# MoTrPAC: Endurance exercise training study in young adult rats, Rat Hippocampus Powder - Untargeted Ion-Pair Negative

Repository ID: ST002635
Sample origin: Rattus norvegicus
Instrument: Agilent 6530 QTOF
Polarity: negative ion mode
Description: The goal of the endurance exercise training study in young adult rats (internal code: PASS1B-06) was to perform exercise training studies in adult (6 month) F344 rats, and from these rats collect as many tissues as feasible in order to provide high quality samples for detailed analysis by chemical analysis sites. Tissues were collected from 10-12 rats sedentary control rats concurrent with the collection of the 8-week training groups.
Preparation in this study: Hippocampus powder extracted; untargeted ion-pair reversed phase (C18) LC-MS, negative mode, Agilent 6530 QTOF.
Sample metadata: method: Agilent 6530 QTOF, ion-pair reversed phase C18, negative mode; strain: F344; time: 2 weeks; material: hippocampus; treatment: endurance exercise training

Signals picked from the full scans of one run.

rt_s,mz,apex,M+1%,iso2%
890,731.619,2.1e3,-,-
890,613.273,1.8e3,-,-
890,857.459,1.6e3,-,-
890,387.024,1.5e3,-,-
890,581.119,1.2e3,-,-
891,694.231,4.6e3,-,-
891,750.070,4.4e3,-,-
891,507.271,4.4e3,-,-
891,571.290,3.9e3,-,-
891,835.047,3.8e3,26,-
891,552.330,3.6e3,-,-
891,779.209,3.3e3,-,-
891,492.164,2.9e3,-,-
891,920.023,2.9e3,-,-
891,810.595,2.3e3,-,-
891,869.518,2.3e3,-,-
891,758.333,2.1e3,-,-
891,673.355,2.1e3,-,-
891,822.608,2.0e3,-,-
891,607.283,1.7e3,-,-
891,787.609,1.3e3,-,-
892,496.288,4.7e3,37,-
892,552.303,4.3e3,-,-
892,658.385,3.9e3,-,-
892,507.247,3.9e3,-,-
892,835.008,3.6e3,-,-
892,730.582,3.3e3,-,-
892,492.138,3.0e3,-,-
892,557.356,2.8e3,-,-
892,651.343,2.5e3,40,-
892,1089.931,2.5e3,-,-
892,656.798,1.8e3,-,-
892,667.590,1.7e3,58,-
892,481.100,1.4e3,-,-
892,1013.219,1.3e3,-,-
892,475.304,1.2e3,-,-
892,316.905,1.0e3,-,-
892,401.877,1.0e3,-,-
894,919.980,3.4e3,35,-
894,673.324,2.3e3,48,-
894,1004.954,2.2e3,-,-
894,758.298,2.2e3,56,-
894,1039.984,2.2e3,-,-
894,826.745,2.1e3,-,-
894,493.314,2.0e3,-,-
894,843.271,1.9e3,-,-
894,1174.906,1.6e3,-,-
894,1033.940,1.6e3,37,-
894,489.164,1.5e3,-,-
894,1081.663,1.4e3,-,-
894,1166.637,1.2e3,-,-
895,983.944,4.8e3,23,-
895,578.302,3.9e3,49,-
895,591.363,3.4e3,-,-
895,957.379,3.3e3,40,-
895,994.302,2.6e3,61,-
895,554.273,2.2e3,-,-
895,955.927,1.9e3,-,-
895,496.116,1.7e3,-,-
895,467.288,1.6e3,-,-
895,581.292,1.5e3,-,-
895,573.292,1.4e3,-,-
895,977.443,1.3e3,72,-
895,836.008,1.1e3,-,-
895,491.295,1.1e3,-,-
896,872.408,4.9e3,47,-
896,892.469,3.8e3,-,-
896,494.273,3.3e3,51,-
896,691.224,2.8e3,34,-
896,688.250,2.7e3,-,-
896,570.300,2.2e3,-,-
896,1042.355,2.0e3,49,-
896,1127.327,1.8e3,41,-
896,340.186,1.7e3,-,-
896,552.248,1.6e3,-,-
896,822.571,1.4e3,-,-
896,1139.128,1.0e3,-,-
896,894.474,1.0e3,-,-
897,1091.555,3.9e3,53,-
897,949.118,3.6e3,36,-
897,1071.492,3.4e3,60,-
897,597.275,3.3e3,-,-
897,303.218,2.8e3,-,-
897,1034.090,2.7e3,39,-
897,711.287,2.4e3,-,-
897,884.207,2.3e3,41,-
897,799.234,2.2e3,54,-
897,1119.064,2.1e3,-,-
897,1156.465,2.0e3,49,-
897,557.265,1.8e3,-,-
897,969.181,1.7e3,-,-
897,1054.152,1.6e3,-,-
897,773.224,1.4e3,-,-
897,727.606,1.3e3,-,-
897,882.570,1.1e3,-,-
897,1177.530,1.1e3,-,-
897,507.328,9.9e2,-,-
897,854.457,9.9e2,-,-
898,1152.531,3.5e3,78,-
898,1047.492,3.3e3,37,-
898,1025.511,3.2e3,56,-
898,708.313,2.9e3,34,-
898,586.230,2.9e3,-,-
898,869.475,2.5e3,-,-
898,446.266,2.2e3,-,-
898,502.261,2.2e3,-,-
898,826.426,2.0e3,-,-
898,143.984,1.7e3,-,-
898,1132.466,1.4e3,42,-
898,383.273,1.3e3,-,-
898,389.980,1.1e3,-,-
898,528.446,1.1e3,-,-
898,824.568,9.8e2,-,-
899,1043.559,4.0e3,-,-
899,755.173,3.6e3,-,-
899,1052.284,3.1e3,-,-
899,1172.588,2.5e3,-,-
899,840.145,2.5e3,32,-
899,583.258,1.8e3,-,-
899,548.291,1.0e3,-,-
900,770.284,9.8e2,-,-
902,496.312,4.3e3,42,-
902,570.286,4.1e3,-,-
902,511.296,1.9e3,-,-
902,946.232,1.8e3,-,-
902,776.278,1.7e3,-,-
902,568.318,1.6e3,-,-
902,495.139,1.4e3,-,-
902,665.094,1.3e3,-,-
902,967.511,1.2e3,-,-
902,692.305,1.0e3,-,-
903,578.345,3.8e3,46,-
903,595.272,2.7e3,-,-
903,764.223,2.5e3,-,-
903,882.532,2.2e3,-,-
903,475.330,1.6e3,-,-
903,312.172,1.4e3,-,-
903,666.297,1.4e3,-,-
903,349.205,1.3e3,-,-
903,823.613,1.2e3,-,-
903,836.251,1.2e3,-,-
903,112.986,1.2e3,-,-
903,1104.131,1.2e3,-,-
903,668.628,1.2e3,-,-
904,362.237,3.2e3,-,-
904,594.133,3.2e3,-,-
904,337.205,2.9e3,-,-
904,591.292,2.6e3,-,-
904,679.109,2.6e3,-,-
904,421.205,2.5e3,-,-
904,764.087,2.3e3,-,-
904,297.153,2.0e3,-,-
904,410.161,1.8e3,-,-
904,1019.018,1.4e3,-,-
904,1103.999,1.4e3,-,-
904,671.350,1.1e3,-,-
904,141.017,1.0e3,-,-
905,509.154,4.4e3,31,-
905,741.808,4.2e3,-,-
905,911.763,3.9e3,-,-
905,682.284,3.7e3,41,-
905,1166.694,2.8e3,-,-
905,767.259,2.3e3,37,-
905,307.195,2.2e3,-,-
905,852.237,2.0e3,-,-
905,849.064,2.0e3,-,-
905,653.231,1.8e3,-,-
905,378.241,1.4e3,-,-
905,937.214,1.4e3,-,-
905,469.029,1.4e3,-,-
905,975.499,1.1e3,-,-
905,824.607,1.1e3,-,-
905,1188.976,1.1e3,-,-
905,474.978,1.1e3,-,-
905,790.589,1.0e3,-,-
905,565.276,1.0e3,-,-
905,1022.191,1.0e3,-,-
905,823.183,1.0e3,-,-
905,1038.017,9.6e2,-,-
906,405.261,4.5e3,24,-
906,996.740,3.7e3,-,-
906,656.831,3.1e3,-,-
906,494.298,3.1e3,-,-
906,1081.717,2.8e3,-,-
906,647.320,2.2e3,41,-
906,934.041,1.5e3,-,-
906,396.146,1.4e3,-,-
906,472.004,1.3e3,-,-
906,554.005,1.3e3,-,-
906,590.393,1.1e3,-,-
906,1041.042,9.7e2,-,-
907,826.785,3.8e3,-,-
907,575.374,2.2e3,-,-
907,708.408,1.0e3,-,-
908,1052.651,3.8e3,-,-
908,607.262,3.5e3,-,-
908,1152.163,3.5e3,-,-
908,834.531,2.6e3,44,-
908,721.327,2.4e3,-,-
908,919.512,1.6e3,-,-
908,629.243,1.6e3,-,-
908,714.222,1.4e3,-,-
908,799.197,1.2e3,-,-
908,556.980,1.1e3,-,-
908,569.319,1.1e3,-,-
908,388.253,1.1e3,-,-
908,561.356,1.0e3,-,-
909,718.357,9.8e2,69,-
910,628.313,1.0e3,-,-
911,679.247,3.8e3,-,-
911,573.307,2.5e3,-,-
911,849.199,2.2e3,-,-
911,381.231,2.0e3,-,-
911,1019.152,1.7e3,-,-
911,934.178,1.6e3,-,-
911,1189.109,1.2e3,-,-
911,367.232,1.2e3,-,-
911,729.391,1.1e3,-,-
911,574.426,1.1e3,-,-
911,316.921,1.1e3,-,-
912,571.854,2.8e3,-,-
912,657.275,1.5e3,-,-
913,570.328,2.8e3,-,-
913,971.185,2.2e3,-,-
913,549.323,1.7e3,-,-
913,743.408,1.6e3,-,-
913,728.595,1.1e3,-,-
914,527.335,4.2e3,-,-
914,563.272,4.0e3,27,-
914,425.257,3.7e3,-,-
914,924.370,3.5e3,49,-
914,716.255,3.0e3,32,-
914,1178.178,2.9e3,-,-
914,461.320,2.6e3,-,-
914,886.211,2.5e3,29,-
914,801.234,2.4e3,41,-
914,469.283,2.0e3,-,-
914,648.249,1.8e3,-,-
914,607.336,1.8e3,-,-
914,631.336,1.7e3,-,-
914,540.349,1.6e3,-,-
914,231.943,1.5e3,-,-
914,733.226,1.4e3,-,-
914,1056.168,1.3e3,-,-
914,401.899,1.3e3,-,-
914,611.271,1.2e3,-,-
914,760.428,1.1e3,-,-
914,728.643,1.0e3,-,-
914,946.353,9.7e2,-,-
915,1008.223,3.3e3,45,-
915,481.328,2.8e3,-,-
915,1093.201,2.8e3,52,-
915,673.369,2.3e3,-,-
915,1104.682,2.3e3,56,-
915,458.349,1.7e3,-,-
915,566.500,1.4e3,-,-
915,818.206,1.4e3,-,-
915,513.311,1.2e3,-,-
915,337.235,1.2e3,-,-
915,628.358,1.2e3,-,-
915,399.323,1.1e3,-,-
915,720.405,1.1e3,-,-
915,719.275,1.0e3,-,-
916,687.384,2.7e3,45,-
916,568.327,1.9e3,-,-
916,707.209,1.8e3,-,-
916,684.409,1.7e3,-,-
916,670.393,1.6e3,55,-
916,494.333,1.2e3,-,-
916,460.283,1.2e3,-,-
916,792.189,1.1e3,-,-
916,1026.318,1.1e3,-,-
916,962.143,1.0e3,-,-
917,537.256,4.5e3,31,-
917,1004.338,3.7e3,41,-
917,534.282,3.3e3,-,-
917,529.314,3.0e3,-,-
917,622.234,2.4e3,27,-
917,1117.567,1.7e3,68,-
917,1041.635,1.5e3,55,-
917,616.285,1.1e3,-,-
917,601.363,1.0e3,-,-
917,141.017,1.0e3,-,-
918,143.991,3.9e3,-,-
918,1032.588,3.0e3,49,-
918,1075.694,2.6e3,-,-
918,1019.650,2.4e3,55,-
918,1023.647,2.4e3,31,-
918,970.135,2.3e3,-,-
918,633.353,2.0e3,-,-
918,528.474,2.0e3,54,-
919,718.352,4.5e3,44,-
919,722.534,4.5e3,46,-
919,1131.680,3.2e3,46,-
919,540.333,2.8e3,-,-
919,950.388,2.6e3,48,-
919,227.202,2.6e3,-,-
919,530.305,2.4e3,-,-
919,472.235,1.7e3,-,-
919,820.517,1.6e3,-,-
919,309.205,1.1e3,-,-
920,1134.657,4.4e3,61,25
920,724.302,4.2e3,34,-
920,803.330,1.9e3,48,-
920,806.502,1.6e3,77,38
920,351.222,1.4e3,-,-
920,891.283,1.3e3,-,-
920,800.354,9.9e2,-,-
921,1152.163,4.8e3,32,12
921,572.317,3.8e3,-,-
921,1045.666,3.2e3,75,24
921,1030.353,2.8e3,57,23
921,484.365,2.7e3,26,-
921,1067.649,2.2e3,58,-
921,809.281,2.1e3,-,-
921,806.305,1.9e3,62,-
921,566.367,1.4e3,-,-
921,982.669,1.2e3,67,-
921,894.257,1.2e3,-,-
921,888.307,1.0e3,-,-
922,461.292,2.4e3,-,-
922,569.342,1.8e3,-,-
922,1152.627,1.5e3,52,-
922,742.273,1.3e3,-,-
923,648.250,3.8e3,26,-
923,1058.603,2.7e3,61,-
923,487.340,1.6e3,-,-
923,485.282,1.5e3,-,-
923,568.319,1.1e3,-,-
923,827.250,1.1e3,-,-
923,63.993,1.1e3,-,-
923,824.606,9.8e2,-,-
924,1075.694,3.3e3,67,-
924,733.226,2.0e3,49,-
924,818.204,1.7e3,-,-
924,1143.580,1.5e3,50,-
924,645.274,1.4e3,-,-
924,573.322,1.3e3,-,-
924,988.159,1.2e3,-,-
924,339.230,1.1e3,-,-
925,999.642,4.1e3,56,-
925,744.368,2.0e3,-,-
925,1084.619,1.9e3,41,-
925,561.302,1.7e3,-,-
925,903.181,1.4e3,-,-
925,748.550,1.3e3,-,-
925,1071.681,1.3e3,56,-
925,1160.675,1.1e3,-,-
925,698.266,1.1e3,-,-
926,1189.662,4.2e3,86,34
926,613.288,2.8e3,-,-
926,747.342,2.3e3,43,-
926,1101.710,2.1e3,53,-
926,750.318,2.1e3,-,-
926,435.252,1.3e3,-,-
926,610.313,1.2e3,-,-
926,835.295,1.1e3,-,-
927,506.326,1.8e3,-,-
927,667.625,1.8e3,-,-
927,395.247,1.6e3,-,-
927,730.385,1.2e3,-,-
927,846.532,1.1e3,51,-
927,507.331,1.0e3,-,-
927,832.516,9.8e2,69,-
928,1178.179,4.3e3,43,25
928,491.239,3.8e3,-,-
928,633.353,3.1e3,47,-
928,253.217,2.4e3,-,-
928,511.306,1.7e3,-,-
928,573.243,1.4e3,-,-
928,729.382,1.4e3,-,-
928,930.581,1.3e3,-,-
929,677.455,4.6e3,52,-
929,494.214,3.5e3,37,-
929,655.471,3.0e3,50,-
929,630.377,2.2e3,57,-
929,933.557,2.1e3,-,-
929,497.189,2.0e3,-,-
929,821.434,1.8e3,62,-
929,984.148,1.8e3,-,-
929,509.146,1.6e3,-,-
929,576.216,1.5e3,-,-
929,579.191,1.3e3,-,-
929,774.566,1.2e3,79,-
929,824.597,1.1e3,-,-
929,603.437,1.0e3,-,-
929,678.400,1.0e3,-,-
930,681.323,1.8e3,-,-
930,335.220,1.4e3,-,-
930,494.330,1.4e3,-,-
930,681.367,1.2e3,-,-
930,707.389,1.1e3,-,-
931,640.346,4.6e3,33,-
931,769.276,3.4e3,-,-
931,854.254,2.7e3,39,-
931,939.230,1.9e3,-,-
931,338.196,1.7e3,-,-
931,1024.208,1.5e3,-,-
931,1194.161,1.3e3,-,-
932,518.288,1.5e3,-,-
